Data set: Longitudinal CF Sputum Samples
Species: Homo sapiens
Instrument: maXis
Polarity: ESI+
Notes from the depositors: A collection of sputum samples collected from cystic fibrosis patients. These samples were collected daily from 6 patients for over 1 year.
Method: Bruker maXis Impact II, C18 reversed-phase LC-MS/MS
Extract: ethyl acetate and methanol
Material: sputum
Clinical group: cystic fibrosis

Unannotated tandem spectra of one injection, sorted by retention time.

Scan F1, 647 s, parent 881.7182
Product m/z:
184.0724,185.0798,233.1687,264.2659,291.2101,305.9749,575.5047,604.5620,605.5861,739.6057,808.5682,818.6168,820.6179,878.6914,879.6111,879.7121
height:
1.00,0.16,0.04,0.05,0.04,0.04,0.04,0.05,0.04,0.04,0.04,0.05,0.06,0.08,0.04,0.13

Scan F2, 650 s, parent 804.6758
Product m/z:
146.9814,164.0056,184.0720,184.1153,185.0767,186.0784,264.2628,337.2705,361.2752,389.3011,601.5170,602.5343,603.5270,623.4994,624.5010,625.5135,626.4991,747.4910,748.5027,749.5013,750.5081,801.6695,802.6575
height:
0.14,0.02,1.00,0.03,0.09,0.03,0.02,0.02,0.06,0.02,0.04,0.03,0.08,0.15,0.07,0.15,0.02,0.14,0.06,0.16,0.02,0.03,0.04

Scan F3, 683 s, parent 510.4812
Product m/z:
85.0268,86.0291,102.0870,135.1156,137.1284,141.1167,147.0381,160.9676,177.0918,183.1732,224.2401,228.2365,236.2356,237.2382,238.2396,252.1876,252.2658,253.2688,254.2444,254.2725,264.2686,264.3235,265.2713,282.2789,283.2807,311.2169,349.3412,367.2838,441.3290,451.3843,475.5323,492.4792
height:
0.05,0.03,0.02,0.03,0.02,0.02,0.02,0.02,0.02,0.03,0.05,0.02,0.68,0.13,0.02,0.02,0.05,0.02,0.13,0.03,1.00,0.03,0.20,0.14,0.07,0.02,0.03,0.02,0.02,0.04,0.02,0.05

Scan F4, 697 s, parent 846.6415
Product m/z:
86.0949,111.1204,113.0936,139.1088,146.9781,184.0722,184.1261,223.2036,323.2974,411.2760,572.4336,599.5021,627.5774,641.5857,661.5482,663.5800,781.6348,782.5500,783.4296,783.5284,785.5493,786.5587,787.5461,788.5696,789.5701,843.3378,843.5833,843.6802,844.6273,846.6312
height:
0.08,0.10,0.06,0.05,0.18,1.00,0.07,0.07,0.06,0.06,0.04,0.08,0.05,0.05,0.05,0.07,0.08,0.06,0.06,0.08,0.28,0.12,0.07,0.09,0.11,0.05,0.05,0.06,0.13,0.15

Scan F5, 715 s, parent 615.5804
Product m/z:
127.1068,133.0854,139.0154,161.1478,190.0925,217.1434,336.2406,363.1418,369.1550,370.1880,445.3253,477.4586,488.4034,615.5815
height:
0.05,0.08,0.09,0.08,0.05,0.05,0.07,0.05,0.06,0.05,0.07,0.07,0.06,1.00

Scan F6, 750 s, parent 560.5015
Product m/z:
96.9254,101.0693,123.0778,165.0924,181.0823,191.1010,251.1227,282.2750,339.2927,393.2672,428.3060,458.4481,471.3064,515.4094,558.4088,560.5064
height:
0.06,0.07,0.08,0.05,0.08,0.09,0.06,0.09,0.05,0.05,0.05,0.08,0.06,0.04,0.05,1.00

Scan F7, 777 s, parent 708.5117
Product m/z:
127.1150,184.0739,185.0838,186.0737,301.0505,337.2610,347.2937,353.1908,411.2224,439.2134,495.2654,496.2631,497.2742,506.4112,550.1089,551.3286,551.4199,552.3336,552.7803,553.3290,607.3898,607.4703,608.3927,609.3970,610.3880,616.5980,639.4913,653.4415,653.4944,663.4490,663.6118,664.4513,664.5264,665.4504,705.4925,706.5522
height:
0.05,0.77,0.11,0.03,0.04,0.08,0.04,0.03,0.03,0.05,0.63,0.27,0.09,0.03,0.04,0.91,0.04,0.35,0.03,0.08,0.84,0.06,0.40,0.10,0.04,0.03,0.14,0.03,0.03,1.00,0.03,0.60,0.05,0.05,0.04,0.04

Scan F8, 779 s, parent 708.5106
Product m/z:
184.0706,439.2025,495.2666,496.2695,497.2751,551.3271,552.3317,553.3338,607.3904,608.3921,609.3954,663.4528,664.4565,665.4568
height:
0.14,0.10,0.65,0.15,0.02,0.86,0.35,0.08,1.00,0.38,0.07,0.64,0.30,0.08

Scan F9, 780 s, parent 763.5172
Product m/z:
101.0691,146.9816,184.0719,185.0749,186.0805,551.3251,623.5043,707.4998,760.5761,761.5889
height:
0.44,0.02,1.00,0.12,0.03,0.03,0.02,0.06,0.03,0.03

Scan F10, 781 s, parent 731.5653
Product m/z:
83.0838,93.0691,112.1204,122.0971,125.0010,184.0719,185.0747,337.2725,338.2739,339.2874,340.2897,392.2912,589.5526,590.5600,591.5630,669.4747,686.4295,687.4353,688.4383
height:
0.04,0.02,0.02,0.02,0.03,1.00,0.07,0.11,0.03,0.21,0.07,0.06,0.06,0.02,0.02,0.02,0.05,0.06,0.03

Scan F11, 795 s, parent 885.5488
Product m/z:
107.0851,125.1316,178.1628,184.0711,185.0745,203.1800,283.0183,284.0139,287.0883,301.0198,339.2781,341.3008,343.2514,395.3211,482.2579,511.2271,528.3432,564.9933,595.2833,603.5396,604.5339,605.5433,606.5427,623.5005,625.5251,627.5312,628.5362,629.5528,629.6068,758.4901,780.5562,823.0664,882.7386,883.5301,883.7402,883.7787
height:
0.05,0.04,0.04,1.00,0.17,0.04,0.92,0.04,0.06,0.04,0.04,0.08,0.04,0.08,0.04,0.04,0.04,0.04,0.06,0.05,0.09,0.15,0.05,0.08,0.12,0.38,0.11,0.13,0.04,0.04,0.04,0.04,0.04,0.06,0.07,0.06

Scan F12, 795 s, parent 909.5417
Product m/z:
117.0650,158.0999,184.0718,185.0724,203.0484,239.2479,283.0187,284.0221,284.0801,286.9814,301.0453,327.2938,339.2880,523.0112,573.3685,627.5340,628.5379,629.5450,630.5432,631.5543,632.5556,647.5150,648.5161,649.4998,649.5550,651.5659,652.5469,725.5360,745.5715,770.5005,774.5342,856.4904,891.4595,905.7159,907.5225,909.5479
height:
0.04,0.06,0.79,0.07,0.05,0.04,1.00,0.05,0.04,0.04,0.04,0.04,0.05,0.05,0.04,0.12,0.08,0.24,0.09,0.07,0.05,0.04,0.07,0.07,0.04,0.08,0.07,0.04,0.05,0.04,0.08,0.04,0.05,0.04,0.27,0.44

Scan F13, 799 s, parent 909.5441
Product m/z:
102.0909,121.0963,124.9967,129.1005,145.0974,159.0921,184.0719,185.0721,192.1033,253.1425,273.1227,283.0191,299.0151,312.0002,334.0446,341.3004,574.2996,593.1734,593.4667,611.2921,627.5259,628.5552,629.5511,629.6297,630.5429,631.5718,649.5298,651.5016,742.5204,746.5804,776.2859,788.6225,821.9500,906.7269,907.5239,907.7385
height:
0.07,0.07,0.09,0.07,0.06,0.07,1.00,0.06,0.06,0.07,0.06,0.62,0.07,0.06,0.07,0.16,0.06,0.08,0.07,0.06,0.18,0.13,0.26,0.07,0.18,0.06,0.12,0.07,0.07,0.07,0.07,0.06,0.06,0.18,0.18,0.12

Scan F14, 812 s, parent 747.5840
Product m/z:
86.0572,136.0724,147.1123,184.0737,203.0373,251.1473,259.1219,302.1525,308.1523,340.1956,358.1213,388.3047,423.9315,434.9107,441.9024,442.1977,495.7610,507.9354,525.1229,536.3642,563.2453,580.0915,584.6216,585.3381,597.4289,603.5388,604.5391,605.5540,606.5497,621.8346,634.2377,678.0842,690.7850,691.4402,702.0731,722.4023
height:
0.06,0.05,0.05,1.00,0.05,0.05,0.05,0.06,0.05,0.06,0.05,0.06,0.06,0.06,0.05,0.07,0.06,0.06,0.12,0.06,0.06,0.05,0.05,0.06,0.06,0.10,0.08,0.32,0.17,0.05,0.05,0.06,0.06,0.06,0.06,0.05

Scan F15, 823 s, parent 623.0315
Product m/z:
99.9915,200.0611,279.1591,290.0342,300.8846,329.9628,331.9538,364.8244,373.9565,391.3833,393.9660,410.8589,414.9651,417.3013,417.4948,419.9638,440.8080,440.8890,445.8090,452.8598,462.9149,476.0044,478.0132,491.8405,493.3989,495.8047,501.2488,508.9004,524.7872,540.0015,541.0134,552.7728,558.0148,588.8018,620.8331,623.0277
height:
0.23,0.20,0.19,0.20,0.31,0.18,0.30,0.20,0.18,0.30,0.27,0.30,0.18,0.21,0.27,0.35,0.23,0.30,0.28,0.31,0.23,0.20,0.33,0.25,0.31,0.29,0.20,0.20,0.20,1.00,0.26,0.20,0.30,0.24,0.22,0.79
